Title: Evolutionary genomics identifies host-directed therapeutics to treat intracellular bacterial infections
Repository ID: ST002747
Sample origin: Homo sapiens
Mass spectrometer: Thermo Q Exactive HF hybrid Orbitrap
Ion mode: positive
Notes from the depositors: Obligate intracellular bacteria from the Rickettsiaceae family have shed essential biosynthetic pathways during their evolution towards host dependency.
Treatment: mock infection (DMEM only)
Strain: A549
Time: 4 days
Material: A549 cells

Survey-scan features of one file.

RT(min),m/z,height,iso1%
6.10,1592.233,1.4e6,-
6.11,810.637,9.7e6,54
6.11,782.568,6.5e6,-
6.11,1566.202,3.6e6,-
6.11,772.231,3.1e6,94
6.11,1594.250,2.0e6,-
6.11,706.537,2.0e6,-
6.11,540.535,4.2e6,38
6.11,1554.203,2.2e6,66
6.11,772.215,1.6e6,218
6.11,859.725,1.4e6,-
6.12,820.583,3.6e6,-
6.12,914.663,2.6e6,74
6.12,773.840,2.0e6,-
6.12,392.228,1.3e6,-
6.13,1504.195,1.9e6,93
6.13,724.526,1.7e6,-
6.13,776.581,1.5e6,-
6.13,721.559,1.0e6,-
6.13,1571.247,3.3e6,105
6.13,830.675,2.4e6,64
6.13,781.590,1.4e6,-
6.13,873.742,1.1e6,-
6.14,1531.221,2.1e6,-
6.14,809.625,2.0e6,-
6.14,1582.211,1.4e6,-
6.15,1448.144,9.8e6,91
6.15,1584.231,8.3e6,99
6.15,1559.216,6.0e6,-
6.15,1472.109,4.2e6,-
6.15,803.662,2.2e6,-
6.15,862.632,2.2e6,66
6.15,364.261,1.5e6,-
6.15,1492.104,1.2e6,-
6.15,1480.203,1.2e6,104
6.15,702.194,9.4e5,-
6.15,1434.092,1.9e6,-
6.15,1512.169,1.7e6,-
6.15,702.879,1.2e6,-
6.16,658.541,8.0e6,51
6.16,1501.174,4.5e6,-
6.16,1507.215,1.6e6,-
6.17,561.524,7.9e6,49
6.17,1497.108,3.4e6,-
6.17,720.553,2.9e6,-
6.17,1435.093,2.8e6,-
6.17,850.659,2.0e6,-
6.17,1591.188,1.6e6,-
6.17,1437.146,1.0e6,-
6.17,866.654,3.6e6,-
6.17,339.289,3.1e6,-
6.17,1484.110,2.7e6,-
6.17,1446.092,2.5e6,107
6.17,462.298,2.4e6,-
6.17,480.308,1.8e6,-
6.17,679.547,1.3e6,-
6.18,846.637,8.9e6,58
6.18,1564.167,6.7e6,102
6.18,1522.118,3.6e6,-
6.18,1502.169,2.8e6,-
6.18,484.283,1.3e6,-
6.19,1567.188,3.1e6,-
6.19,888.648,2.4e6,48
6.19,1487.180,2.3e6,69
6.19,1590.185,2.1e6,-
6.19,870.670,1.2e6,-
6.19,752.936,1.1e6,-
6.19,1592.199,9.5e5,-
6.19,740.559,1.0e7,-
6.19,1430.095,6.1e6,80
6.19,611.539,4.4e6,43
6.19,1508.209,4.4e6,81
6.19,678.544,2.9e6,-
6.19,1485.111,2.3e6,52
6.19,1548.156,1.6e6,-
6.19,874.668,1.0e6,-
6.20,1464.136,1.0e7,87
6.20,1523.125,4.8e6,-
6.21,1535.220,9.7e6,-
6.21,1480.110,9.2e6,104
6.21,1574.209,4.8e6,108
6.21,853.680,2.0e6,-
6.21,1531.128,1.8e6,-
6.21,843.592,1.3e6,-
6.21,782.569,6.4e6,43
6.21,1513.188,1.7e6,-
6.22,684.557,6.9e6,44
6.22,746.564,3.7e6,-
6.22,587.540,2.0e6,-
6.22,863.720,1.3e6,-
6.23,1534.217,1.0e7,-
6.23,758.570,8.7e6,43
6.23,1536.225,5.0e6,49
6.24,890.662,1.0e7,48
6.24,784.583,2.8e6,-
6.24,1458.113,2.4e6,-
6.24,1529.178,2.1e6,-
6.24,354.285,1.7e6,-
6.24,1433.107,1.6e6,-
6.24,763.794,1.0e6,-
6.24,550.628,7.2e6,44
6.24,1532.160,4.1e6,93
6.24,801.649,2.9e6,-
6.24,805.595,2.0e6,-
6.24,635.545,1.7e6,-
6.25,1522.214,3.1e6,-
6.25,747.573,1.3e6,-
6.26,705.559,1.1e7,27
6.26,1492.165,8.9e6,75
6.26,1547.221,5.6e6,104
6.26,827.668,3.0e6,78
6.26,1520.182,2.9e6,77
6.26,1572.232,2.2e6,145
6.26,852.650,2.2e6,-
6.26,790.043,2.3e6,-
6.26,767.579,2.0e6,-
6.27,788.238,4.5e6,-
6.28,731.577,6.0e6,-
6.28,876.725,2.7e6,-
6.28,793.632,2.4e6,-
6.28,799.598,1.8e6,-
6.28,812.717,1.7e6,-
6.28,394.063,1.6e6,-
6.28,1518.177,1.1e7,-
6.28,819.595,7.4e6,-
6.28,1523.219,2.8e6,-
6.28,791.002,1.6e6,-
6.28,394.314,1.5e6,-
6.29,1546.214,5.0e6,-
6.29,1544.190,4.3e6,-
6.30,789.019,8.6e6,45
6.30,1519.183,5.0e6,-
6.30,788.263,3.2e6,-
6.30,794.837,2.9e6,-
6.30,782.469,2.6e6,-
6.30,890.741,2.3e6,-
6.30,394.300,1.8e6,-
6.31,848.654,8.9e6,50
6.31,789.880,4.6e6,56
6.31,875.722,4.0e6,-
6.32,1543.188,1.1e7,-
6.32,810.599,6.7e6,-
6.32,846.671,3.4e6,-
6.32,394.049,1.9e6,-
6.32,721.592,1.9e6,-
6.32,794.879,1.9e6,-
6.32,1567.182,1.8e6,-
6.32,820.596,1.8e6,-
6.32,787.342,5.0e6,-
6.32,889.738,3.2e6,-
6.32,1581.240,2.4e6,-
6.32,736.614,2.0e6,-
6.33,301.786,3.5e6,-
6.33,1528.167,2.9e6,90
6.34,788.997,3.8e6,-
6.34,1562.216,1.9e6,-
6.35,1549.232,4.4e6,-
6.35,742.570,2.1e6,-
6.35,853.650,2.1e6,-
6.35,1586.244,7.8e6,78
6.35,1574.252,3.2e6,-
6.35,871.625,2.7e6,-
6.35,858.673,1.6e6,-
6.36,827.635,3.6e6,-
6.36,1566.159,2.2e6,-
6.37,301.797,6.9e6,-
6.37,1498.122,4.1e6,93
6.37,1530.182,3.0e6,94
6.37,549.488,2.9e6,-
6.37,1524.136,2.7e6,-
6.37,1510.121,1.9e6,116
6.37,1555.190,1.6e6,94
6.37,865.652,8.9e6,-
6.37,634.540,8.7e6,41
6.37,629.551,5.7e6,55
6.37,870.623,4.2e6,-
6.37,815.545,2.6e6,-
6.37,815.566,1.8e6,-
6.37,792.553,1.7e6,-
6.38,1568.201,5.3e6,90
6.38,1575.250,2.9e6,-
6.38,821.622,1.8e6,-
6.38,692.522,1.2e6,-
6.38,815.207,1.0e6,-
6.39,785.624,3.9e6,-
6.39,871.691,2.1e6,-
6.39,590.484,1.4e6,-
6.39,785.586,1.2e6,-
6.39,745.595,1.1e6,-
6.39,872.687,4.1e6,70
6.39,852.649,3.1e6,-
6.39,1490.117,2.0e6,93
6.39,815.951,1.3e6,-
6.39,718.539,1.0e6,-
6.39,625.660,1.0e6,-
6.39,732.586,9.3e5,-
6.39,719.541,9.1e5,-
6.40,804.591,1.0e7,53
6.40,766.576,5.2e6,54
6.40,1484.920,3.5e6,95
